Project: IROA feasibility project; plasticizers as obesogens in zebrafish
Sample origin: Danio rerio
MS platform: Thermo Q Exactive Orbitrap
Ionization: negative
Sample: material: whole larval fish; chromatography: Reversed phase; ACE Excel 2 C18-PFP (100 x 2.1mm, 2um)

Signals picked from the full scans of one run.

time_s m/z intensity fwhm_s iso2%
169 308.914 2.5e4 3 -
169 118.992 2.9e4 18 -
170 440.885 2.2e4 3 -
172 88.976 3.2e4 2 -
173 89.075 1.4e5 3 -
173 88.901 8.2e4 2 -
173 198.894 2.7e4 3 -
174 310.931 2.2e4 2 -
174 89.076 1.5e5 2 -
174 88.899 1.2e5 2 -
175 172.970 4.3e4 116 -
175 137.036 1.5e5 4 -
175 88.901 7.8e4 1 -
176 112.989 2.2e4 1 -
176 161.045 6.0e4 5 -
178 88.902 9.1e4 2 -
178 248.960 3.8e4 39 -
178 157.979 2.1e4 2 -
178 89.011 1.5e5 3 -
178 89.077 4.9e4 2 -
179 331.045 2.1e4 2 -
180 88.901 6.8e4 3 -
181 238.877 2.3e4 3 -
181 88.899 1.2e5 2 -
181 89.011 1.0e5 2 -
182 100.988 7.6e4 12 -
182 346.056 5.9e4 4 -
182 202.970 4.0e4 83 -
182 224.963 3.7e4 84 -
182 150.962 3.3e4 177 -
183 88.902 7.8e4 2 -
183 530.879 2.6e4 10 -
183 302.899 2.1e4 3 -
184 284.917 4.8e4 244 -
184 229.963 2.4e4 3 -
185 144.945 2.0e4 5 -
185 208.917 2.7e4 12 -
186 89.076 4.2e4 2 -
186 117.019 2.0e4 3 -
187 219.893 2.2e4 2 -
